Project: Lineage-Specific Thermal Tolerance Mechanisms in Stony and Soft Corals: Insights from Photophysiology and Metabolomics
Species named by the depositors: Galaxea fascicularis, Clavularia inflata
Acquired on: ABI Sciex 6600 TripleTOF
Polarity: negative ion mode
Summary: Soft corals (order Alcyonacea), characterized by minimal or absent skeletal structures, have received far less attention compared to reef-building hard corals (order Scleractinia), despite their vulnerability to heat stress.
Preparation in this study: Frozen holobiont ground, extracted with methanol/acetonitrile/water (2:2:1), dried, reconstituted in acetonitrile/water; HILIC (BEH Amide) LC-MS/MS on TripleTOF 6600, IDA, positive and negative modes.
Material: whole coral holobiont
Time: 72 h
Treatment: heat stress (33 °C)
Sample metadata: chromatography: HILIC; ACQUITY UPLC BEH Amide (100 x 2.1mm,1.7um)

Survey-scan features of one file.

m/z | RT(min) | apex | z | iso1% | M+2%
79.030 | 0.14 | 5.6e6 | - | - | -
112.999 | 0.16 | 3.2e6 | - | - | -
89.014 | 0.16 | 3.1e6 | - | - | -
79.030 | 0.19 | 5.8e6 | - | - | -
90.010 | 0.19 | 5.7e6 | - | - | -
85.008 | 0.19 | 7.3e5 | - | - | -
91.030 | 0.22 | 9.2e6 | - | - | -
103.015 | 0.22 | 8.7e6 | - | - | -
89.014 | 0.23 | 2.6e6 | - | - | -
120.020 | 0.24 | 2.1e6 | - | - | -
79.030 | 0.25 | 6.1e6 | - | - | -
106.041 | 0.26 | 9.5e6 | - | - | -
103.015 | 0.26 | 9.5e6 | - | - | -
100.999 | 0.26 | 8.4e6 | - | - | -
90.010 | 0.26 | 5.9e6 | - | - | -
102.010 | 0.31 | 1.9e6 | - | - | -
310.101 | 0.33 | 9.6e6 | - | - | -
348.907 | 0.33 | 9.5e6 | - | - | -
398.921 | 0.33 | 9.3e6 | - | - | -
395.407 | 0.33 | 9.1e6 | - | - | -
412.398 | 0.33 | 9.0e6 | - | - | -
397.920 | 0.33 | 9.0e6 | - | - | -
350.904 | 0.33 | 8.4e6 | - | - | -
377.915 | 0.33 | 7.3e6 | - | - | -
440.059 | 0.33 | 6.9e6 | 2 | 34 | -
376.917 | 0.33 | 6.2e6 | - | - | -
311.100 | 0.33 | 5.9e6 | - | - | -
378.913 | 0.33 | 5.9e6 | - | - | -
331.681 | 0.33 | 5.5e6 | 3 | 51 | -
441.057 | 0.33 | 5.5e6 | - | - | -
402.005 | 0.33 | 5.2e6 | - | - | -
850.774 | 0.33 | 5.0e6 | - | - | -
403.003 | 0.33 | 4.8e6 | - | - | -
584.885 | 0.33 | 4.5e6 | - | - | -
347.908 | 0.33 | 4.3e6 | - | - | -
398.900 | 0.33 | 4.1e6 | - | - | -
852.772 | 0.33 | 3.9e6 | - | - | -
379.931 | 0.33 | 3.6e6 | - | - | -
744.842 | 0.33 | 3.5e6 | - | - | -
299.051 | 0.33 | 3.4e6 | - | - | -
399.919 | 0.33 | 3.3e6 | - | - | -
404.002 | 0.33 | 3.1e6 | - | - | -
300.049 | 0.33 | 3.1e6 | - | - | -
587.129 | 0.33 | 3.0e6 | - | - | -
421.890 | 0.33 | 2.8e6 | - | - | -
848.779 | 0.33 | 2.8e6 | - | - | -
597.017 | 0.33 | 2.8e6 | - | - | -
432.880 | 0.33 | 2.6e6 | - | - | -
331.016 | 0.33 | 2.3e6 | - | - | -
542.004 | 0.33 | 1.5e6 | - | - | -
765.194 | 0.33 | 1.4e6 | - | - | -
116.932 | 0.33 | 6.4e5 | - | - | -
296.086 | 0.34 | 9.6e6 | - | - | -
721.086 | 0.34 | 9.1e6 | - | - | -
333.061 | 0.34 | 7.8e6 | - | - | -
720.087 | 0.34 | 7.4e6 | - | - | -
332.062 | 0.34 | 6.8e6 | - | - | -
297.084 | 0.34 | 6.3e6 | - | - | -
487.187 | 0.34 | 6.3e6 | 1 | 21 | -
332.347 | 0.34 | 5.8e6 | 3 | 34 | -
339.089 | 0.34 | 5.8e6 | - | - | -
717.588 | 0.34 | 4.4e6 | - | - | -
681.630 | 0.34 | 4.3e6 | 1 | 60 | -
723.084 | 0.34 | 4.2e6 | - | - | -
531.186 | 0.34 | 4.2e6 | - | - | -
644.175 | 0.34 | 4.0e6 | 2 | 116 | -
275.062 | 0.34 | 3.8e6 | - | - | -
260.109 | 0.34 | 3.7e6 | - | - | -
719.088 | 0.34 | 3.6e6 | - | - | -
680.631 | 0.34 | 3.4e6 | - | - | -
638.678 | 0.34 | 3.0e6 | - | - | -
679.632 | 0.34 | 3.0e6 | - | - | -
442.056 | 0.34 | 2.8e6 | - | - | -
415.252 | 0.34 | 2.7e6 | - | - | -
439.060 | 0.34 | 2.7e6 | - | - | -
86.000 | 0.34 | 2.5e6 | - | - | -
116.923 | 0.34 | 2.2e6 | - | - | -
261.117 | 0.34 | 2.1e6 | - | - | -
281.062 | 0.34 | 1.6e6 | - | - | -
650.671 | 0.34 | 1.3e6 | - | - | -
648.673 | 0.34 | 1.2e6 | - | - | -
620.861 | 0.34 | 7.7e5 | - | - | -
1002.387 | 0.35 | 9.0e6 | - | - | -
998.392 | 0.35 | 8.9e6 | - | - | -
710.862 | 0.35 | 5.9e6 | 1 | 25 | -
248.098 | 0.35 | 5.0e6 | - | - | -
633.155 | 0.35 | 4.1e6 | - | - | -
539.131 | 0.35 | 3.8e6 | - | - | -
255.106 | 0.35 | 3.4e6 | - | - | -
716.854 | 0.35 | 3.1e6 | - | - | -
287.050 | 0.35 | 3.1e6 | - | - | -
492.976 | 0.35 | 3.0e6 | - | - | -
422.071 | 0.35 | 2.3e6 | - | - | -
674.885 | 0.35 | 2.2e6 | - | - | -
693.250 | 0.35 | 1.8e6 | - | - | -
423.069 | 0.35 | 1.5e6 | - | - | -
124.999 | 0.35 | 1.3e6 | - | - | -
301.066 | 0.36 | 8.6e6 | - | - | -
270.070 | 0.36 | 7.7e6 | 2 | 18 | -
190.885 | 0.36 | 7.6e6 | - | - | -
